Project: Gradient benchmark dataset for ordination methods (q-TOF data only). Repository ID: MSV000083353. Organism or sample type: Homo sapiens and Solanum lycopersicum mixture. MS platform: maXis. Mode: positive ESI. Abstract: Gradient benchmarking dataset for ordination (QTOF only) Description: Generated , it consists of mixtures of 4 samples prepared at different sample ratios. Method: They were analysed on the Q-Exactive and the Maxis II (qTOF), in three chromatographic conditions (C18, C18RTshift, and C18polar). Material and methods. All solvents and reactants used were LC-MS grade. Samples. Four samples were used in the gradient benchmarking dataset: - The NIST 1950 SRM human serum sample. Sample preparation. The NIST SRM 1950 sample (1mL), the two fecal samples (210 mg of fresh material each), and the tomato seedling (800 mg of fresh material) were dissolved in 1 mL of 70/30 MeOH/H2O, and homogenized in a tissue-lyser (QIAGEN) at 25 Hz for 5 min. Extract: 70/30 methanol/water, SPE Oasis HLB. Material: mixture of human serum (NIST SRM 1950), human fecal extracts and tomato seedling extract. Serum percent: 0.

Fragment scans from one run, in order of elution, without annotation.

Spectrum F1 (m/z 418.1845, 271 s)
130.0645;233
244.0954;1000
245.0986;153
289.1299;553
290.1314;52

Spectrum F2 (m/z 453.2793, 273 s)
133.0676;50
133.1008;55
139.0722;55
196.0796;50
234.0883;42
251.0938;54
255.2090;40
267.0836;45
271.1995;43
295.1867;42
317.1577;83
335.1893;44
341.2238;43
351.2520;165
375.2466;114
393.2512;84
433.1938;42
453.2823;1000

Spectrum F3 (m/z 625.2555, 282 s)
351.0857;70
393.9715;49
477.9887;62
540.0063;145
541.0090;41
558.0182;57
622.0289;1000
623.0329;335

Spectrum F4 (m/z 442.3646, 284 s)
123.1201;68
165.0504;53
197.0834;65
223.0947;73
307.2970;60
442.3652;1000

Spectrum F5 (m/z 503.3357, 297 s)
122.0622;51
131.0700;45
137.0571;48
157.0126;45
161.0652;48
174.0862;43
181.1074;58
219.9367;50
241.1696;55
243.1401;44
250.1771;50
255.1502;57
255.1845;1000
256.1903;446
257.1965;59
257.2199;47
259.1013;45
372.1332;53
378.2675;58
379.2570;156
380.2704;102

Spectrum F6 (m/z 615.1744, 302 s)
113.1096;60
121.0646;62
125.0197;52
126.0900;106
131.0425;58
148.0772;62
152.0707;85
166.0877;188
219.0665;68
250.1773;73
283.1379;57
303.1701;58
337.2084;53
339.2260;67
373.1705;62
385.1550;54
494.0135;63
494.1581;79
556.1661;102
558.0127;57
615.1809;1000

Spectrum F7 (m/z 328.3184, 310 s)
127.0076;36
143.0366;40
170.1580;57
178.0325;59
186.2213;215
188.1638;226
189.1680;71
215.1099;45
216.0520;36
244.0185;48
269.1067;43
328.3225;1000

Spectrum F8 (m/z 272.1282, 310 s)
93.0697;77
106.0835;79
115.0530;278
116.0565;60
129.0575;49
135.0438;364
136.9366;65
143.0475;255
145.0592;73
159.0462;158
161.0560;58
171.0438;178
173.0559;102
173.1343;84
185.1291;51
201.0535;1000
202.0583;174
245.1722;53

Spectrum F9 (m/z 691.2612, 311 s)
209.0780;61
297.1353;63
337.2135;68
339.1494;65
402.1170;63
459.1656;70
540.0020;201
571.1811;71
572.2342;67
602.0217;262
602.2386;98
617.2441;113
622.0276;106
631.2446;67
632.2478;156
633.2607;66
634.2518;89
649.9904;127
675.9566;59
676.2222;59
677.2379;111
691.2556;1000

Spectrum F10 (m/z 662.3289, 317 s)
121.0647;234
135.0784;46
202.1074;84
203.1188;246
204.1304;103
220.1228;97
295.1476;42
312.1596;52
324.1736;52
341.1841;1000
342.1886;175

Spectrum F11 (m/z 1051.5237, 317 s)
97.0294;78
115.0365;83
127.0399;86
133.0493;68
145.0508;193
163.0607;398
185.1325;71
241.0690;123
259.0894;48
271.1824;56
271.2067;120
289.1816;63
289.2178;309
290.2178;111
295.1022;427
325.1118;220
397.3110;111
415.3201;711
416.3212;257
433.3328;1000
434.3354;363
595.3784;163

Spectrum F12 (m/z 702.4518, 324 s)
280.2609;193
298.2763;167
316.2834;1000
317.2884;159
409.1624;80

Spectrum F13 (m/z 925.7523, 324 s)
129.1014;200
130.1055;48
182.1264;49
187.1076;1000
188.1069;134
209.0916;263
228.1328;44
242.1825;43
298.1433;74
303.1641;46
330.1304;56
481.2722;62
499.2267;43
499.2821;92
500.2914;44
612.3977;62
685.3776;50
706.3513;47
818.3889;46
922.0124;110
923.0066;68
923.4334;50

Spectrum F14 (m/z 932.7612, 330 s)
84.0805;46
129.1005;129
155.0702;56
181.0996;75
187.1081;1000
188.1118;109
189.1181;50
209.0961;131
242.1863;62
259.0963;41
265.1171;49
268.1635;52
298.1384;81
316.1491;70
329.1766;50
357.2131;40
428.2494;50
481.2796;44
499.2979;121
612.3819;42

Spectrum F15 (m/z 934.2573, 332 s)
129.1013;193
181.0964;112
187.0717;54
187.1073;1000
188.1104;121
209.0930;129
242.1810;56
265.1154;44
298.1443;117
316.1482;70
428.2446;55
481.2834;42
499.2881;66
612.3733;58

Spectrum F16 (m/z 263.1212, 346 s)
91.0523;57
95.0771;59
97.0296;68
98.9743;177
99.9814;66
101.0070;70
105.0214;67
112.9909;266
116.9877;96
124.9926;69
131.0010;1000
147.1198;61
149.0127;791
156.0434;66
167.0220;301
177.0046;90
191.0217;149
201.0062;68
203.0216;78
217.0361;66
227.0227;83
233.0368;61

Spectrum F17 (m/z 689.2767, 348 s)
497.1793;44
499.1850;19
555.1964;18
556.1951;34
557.1992;48
558.2034;32
629.2147;21
630.2307;38
631.2294;25
643.2440;18
644.2490;20
657.2574;134
658.2636;244
659.2057;19
659.2648;150
660.2675;60
661.2739;19
671.2734;149
672.2680;70
673.2787;40
674.2686;37
689.2814;1000

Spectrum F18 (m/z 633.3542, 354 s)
85.0272;113
105.0705;80
107.0889;77
117.0695;142
122.0218;109
130.0872;184
131.0872;104
133.0987;99
135.1163;73
144.1035;157
145.0999;75
149.0950;74
159.1151;110
161.1294;126
164.0394;108
183.0641;151
187.1475;71
243.1437;75
274.1024;76
349.2669;116
411.2464;84
633.3573;1000

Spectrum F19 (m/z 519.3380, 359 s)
100.0778;70
133.0991;45
141.0653;1000
142.0693;76
331.1017;44
413.2313;104
417.3125;105
418.3193;60
431.2502;114
449.2644;64
486.3955;49
517.3494;87
519.3392;397

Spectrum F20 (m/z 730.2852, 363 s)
331.1522;76
332.1432;217
333.0983;63
333.1501;1000
334.1553;222
335.2571;50
406.1794;74
407.1832;144

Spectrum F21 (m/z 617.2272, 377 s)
182.9970;85
201.0051;75
242.9863;47
246.9584;72
264.9701;160
282.9797;333
283.0176;386
300.9914;222
317.1806;314
318.1809;84
335.1902;163
336.1878;40
337.2727;264
357.0121;53
375.0190;79
391.2161;60
477.9835;68
540.0101;143
557.2034;95
558.0140;55
599.2170;53
617.2291;1000

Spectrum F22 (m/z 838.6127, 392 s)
129.0991;26
135.1200;33
142.0623;25
145.0985;30
147.1214;34
159.1211;27
161.1321;44
183.0659;29
185.1320;33
255.2121;234
256.2190;41
285.2668;28
337.2647;38
423.2779;48
435.2714;29
528.2036;28
695.4816;39
820.5596;35
820.6213;88
821.6084;25
822.5724;36
838.6221;1000

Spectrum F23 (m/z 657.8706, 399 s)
121.1043;87
123.1159;62
137.1289;135
147.1189;76
163.0568;48
239.2026;50
239.2359;698
240.2410;91
241.2471;45
257.2491;151
267.1841;47
279.1940;48
313.2718;1000
314.2784;307
315.2907;49
331.2880;117
347.1739;83
362.1798;54
414.3306;109
457.3218;46
622.0210;53
657.8687;86

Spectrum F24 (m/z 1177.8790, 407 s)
339.2673;61
357.2781;1000
358.2817;238
375.2893;144
785.5920;53

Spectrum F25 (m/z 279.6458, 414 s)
86.0985;138
104.1064;685
112.9902;257
118.9209;121
125.0006;106
131.0012;148
136.9300;218
139.0285;71
149.0115;158
154.9404;244
154.9986;66
162.9486;290
172.9527;82
180.9568;271
184.0728;1000
190.9660;220
192.9559;70
198.9686;233
210.9652;100
216.9800;309
228.9801;222
240.0985;73

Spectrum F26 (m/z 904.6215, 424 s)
282.2768;64
313.2740;1000
314.2782;125
393.2371;49
436.2809;136
454.2912;614
455.2979;147

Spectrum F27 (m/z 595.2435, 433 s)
98.9823;61
144.9777;59
182.9964;80
201.0082;118
240.9679;105
246.9558;90
254.9859;82
264.9705;246
282.9763;481
283.9832;100
295.1943;73
300.9913;512
302.9903;51
313.2025;219
331.2164;216
339.2877;253
357.0156;128
369.2304;134
375.0239;89
535.2232;140
577.2330;50
595.2463;1000

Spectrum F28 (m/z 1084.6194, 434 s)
321.2556;52
339.2677;108
492.3104;1000
493.3138;310
494.3155;99
510.3208;240
511.3227;57
528.3297;123

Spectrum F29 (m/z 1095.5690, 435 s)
191.0010;52
209.0107;48
239.2363;257
240.2402;50
313.2738;121
539.2880;1000
540.2917;232
541.2938;89

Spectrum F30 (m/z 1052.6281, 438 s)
104.1079;115
184.0737;314
478.3303;73
496.3397;1000
497.3426;284
498.3441;50

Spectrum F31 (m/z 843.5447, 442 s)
95.0866;65
104.1058;45
123.1161;56
221.2245;44
239.2372;643
240.2392;135
257.2487;85
313.2727;1000
314.2766;186
331.2841;206
332.2907;49
518.3265;44

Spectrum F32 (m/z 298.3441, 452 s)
97.0649;11
156.1702;16
158.1898;240
159.1940;19
184.2057;20
186.2202;237
298.3458;1000

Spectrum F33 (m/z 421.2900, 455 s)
105.0698;91
109.1012;137
111.1143;64
121.1018;116
131.0841;85
145.0844;69
147.1165;136
149.1293;87
165.0057;82
165.0896;82
171.0460;64
177.1571;87
178.0464;112
187.1460;72
189.1626;88
203.1796;76
277.0910;67
317.1852;68
335.1858;68
359.2640;110
419.2734;138
421.2914;1000

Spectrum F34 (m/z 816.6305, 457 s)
145.0995;34
155.0734;36
161.1302;64
181.1185;43
239.2374;92
255.2089;182
256.2127;32
339.1841;36
353.2000;45
371.1979;35
417.2620;79
419.2782;116
420.2985;37
421.2899;142
504.2828;32
514.2794;40
517.3161;38
518.3109;64
519.2939;54
673.5038;52
798.6290;57
816.6359;1000

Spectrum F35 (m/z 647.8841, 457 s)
127.0399;83
161.1320;148
225.0409;87
255.2139;118
319.2240;317
320.2188;81
331.1346;186
332.1422;254
333.1499;1000
334.1523;144
335.1528;884
336.1515;170
337.1421;98
349.2348;420
350.2378;151
351.1591;383
351.2474;114
352.2229;83
353.1889;121
370.1897;83
416.3493;125
647.8747;151

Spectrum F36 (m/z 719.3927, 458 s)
98.0628;10
129.0548;10
135.0793;10
149.0948;16
243.0837;18
251.1252;34
279.2398;9
285.1749;10
307.2197;10
317.1778;11
335.1467;12
348.1762;11
351.1601;9
421.2904;17
469.2095;131
469.2839;15
470.2106;25
470.2736;12
491.2602;177
492.2724;55
717.3819;13
719.3948;1000

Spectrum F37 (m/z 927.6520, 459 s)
317.1773;214
335.1890;1000
336.1932;211
353.1989;602
354.2031;87
371.2072;87
595.4012;220
596.4040;88
613.4149;85
614.4182;54
631.4262;62

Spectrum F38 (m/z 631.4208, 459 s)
184.0715;45
317.1790;244
335.1892;1000
336.1913;149
337.1879;41
353.2011;276
354.2000;53

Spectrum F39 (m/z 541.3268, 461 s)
86.0957;41
104.1066;422
146.9815;173
339.2897;213
475.2094;61
485.2636;1000
486.2653;78
504.3474;83
539.3184;73

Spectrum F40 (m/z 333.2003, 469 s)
91.0523;133
117.0681;62
119.0841;1000
120.0890;155
163.1515;44
212.2346;196
214.2538;58

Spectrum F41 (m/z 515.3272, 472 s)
91.0535;40
123.0417;36
203.0491;32
285.1817;32
289.0725;32
367.1783;84
373.3324;34
497.3268;286
498.3290;90
513.2198;33
513.3292;48
515.3258;1000

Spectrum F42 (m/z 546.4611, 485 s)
110.0983;69
128.1064;629
129.1058;121
163.1464;64
197.1637;102
199.1790;76
209.9329;56
239.9545;56
247.9386;85
250.1790;68
285.9479;56
289.1032;62
337.2043;57
337.2723;85
370.3070;303
371.3066;57
427.3781;60
496.4248;110
514.4356;1000
515.4377;369
516.4341;82
521.2309;58

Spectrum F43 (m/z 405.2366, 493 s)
112.9998;1000
121.0975;47
136.0438;55
149.0955;60
150.0921;48
151.0732;120
163.0729;47
168.9882;43
169.0265;845
191.1024;65
196.0240;44
243.1038;44
291.1288;67
402.3399;45

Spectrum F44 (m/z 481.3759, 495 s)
144.0806;1000
145.0833;110
149.0950;44
155.0065;52
156.0788;43
165.0900;337
174.0928;78
203.1134;202
205.1198;51
350.3030;66

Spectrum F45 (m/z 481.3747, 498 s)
143.0757;63
144.0797;1000
145.0828;142
156.0830;72
165.0885;178
174.0914;105
203.1146;138
205.1215;58
339.2597;52

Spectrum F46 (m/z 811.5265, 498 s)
184.0738;154
415.2373;43
417.2595;1000
418.2630;266
419.2753;76

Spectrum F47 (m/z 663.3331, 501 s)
180.0677;51
203.0496;56
203.1097;47
207.1423;52
209.0785;48
291.1479;45
307.2204;58
313.2720;43
317.2062;89
334.1690;47
335.1786;51
337.1728;62
337.2131;51
349.2377;272
350.2345;122
351.2367;45
371.1633;44
413.1807;95
491.2618;75
492.2705;49
622.0311;97
663.3365;1000

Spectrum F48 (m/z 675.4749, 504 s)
347.2558;127
349.2328;1000
350.2361;238
361.2393;42
491.2620;46

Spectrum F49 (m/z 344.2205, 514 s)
112.0754;120
135.0420;1000
136.0467;119
222.1851;49
344.2194;140

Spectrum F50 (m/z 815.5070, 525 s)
121.1035;10
153.0154;11
161.1268;12
247.2091;11
319.2240;10
333.1468;16
351.1560;10
351.2477;11
477.2013;10
478.3098;10
481.1661;10
481.2678;10
485.2683;20
486.2803;13
487.2715;19
490.3284;24
501.1807;10
517.2028;10
517.2783;13
519.1879;17
813.4397;34
815.5099;1000

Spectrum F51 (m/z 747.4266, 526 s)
123.1154;28
145.0526;27
193.1166;30
247.2052;73
251.1279;43
291.2319;55
313.2681;51
319.2248;275
335.2554;39
363.2568;28
370.1680;42
391.2405;41
392.3090;45
415.2007;28
419.2778;31
423.1680;27
469.2084;97
519.2930;239
520.2883;50
585.3569;52
745.4142;34
747.4243;1000

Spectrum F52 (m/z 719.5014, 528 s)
351.2492;369
352.2544;84
391.2442;1000
392.2470;223

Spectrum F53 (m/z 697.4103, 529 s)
110.1073;6
135.1157;7
181.0797;7
183.0476;6
193.0846;6
209.0813;7
290.1707;6
329.1542;9
331.2217;9
351.2509;7
353.1981;8
361.2716;9
367.1345;7
367.1698;6
371.2124;5
385.1820;6
391.2449;7
433.2662;6
639.4070;42
640.4228;9
695.4445;6
697.4105;1000

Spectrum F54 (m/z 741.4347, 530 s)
184.0766;18
193.1236;27
209.0791;18
211.1322;28
285.1718;21
355.1615;18
359.2970;32
367.2205;42
375.2022;18
375.2235;23
375.2511;34
376.2562;17
391.1793;17
391.2399;53
401.2319;17
403.2787;21
433.2679;17
545.3802;16
581.4222;23
683.4469;29
739.2883;16
741.4359;1000

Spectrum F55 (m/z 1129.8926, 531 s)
323.2722;47
341.2829;154
359.2926;1000
360.2965;254

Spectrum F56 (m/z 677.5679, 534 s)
247.2413;121
265.2513;183
283.2619;136
351.2490;1000
352.2520;143

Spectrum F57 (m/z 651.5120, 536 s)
323.2547;114
336.1757;41
337.2695;62
351.2489;1000
352.2523;202

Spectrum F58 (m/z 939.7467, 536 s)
339.2189;208
340.2224;42
357.2292;484
358.2334;81
375.2400;71
639.4838;1000
640.4878;366
641.4897;73

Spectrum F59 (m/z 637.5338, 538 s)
321.2115;47
323.2538;429
324.2579;76
337.2698;1000
338.2726;205
339.2198;203
357.2292;229

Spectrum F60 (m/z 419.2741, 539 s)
107.0883;36
125.0197;44
135.1100;24
136.0443;54
149.1351;37
152.0338;53
154.0507;27
164.0273;27
164.0704;23
203.0540;25
246.1103;28
247.1108;26
293.1339;42
317.2434;59
321.2148;41
339.2242;109
357.2293;27
359.2505;123
360.2643;34
361.2731;23
417.2527;44
419.2758;1000

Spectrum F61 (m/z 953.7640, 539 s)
336.1711;235
337.1751;42
339.2194;336
340.2245;66
354.1839;67
357.2302;945
358.2342;138
375.2415;159
376.2423;42
618.4283;70
639.4838;1000
640.4889;411
641.4874;94
653.4994;833
654.5004;370
655.5026;56

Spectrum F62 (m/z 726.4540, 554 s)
173.9611;327
191.9707;227
250.0651;68
303.1031;90
330.1693;171
331.1693;203
332.1786;304
333.1825;128
360.1744;1000
361.1779;286
362.1569;119
364.1744;85
371.2535;517
372.2592;108
375.2282;97
389.2721;200
391.1880;84
391.2736;94
392.2063;77
411.2522;108
412.2659;94
723.5161;67

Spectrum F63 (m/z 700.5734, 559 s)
190.1301;101
199.1362;46
360.2805;326
360.7827;140
363.2887;1000
364.2929;77
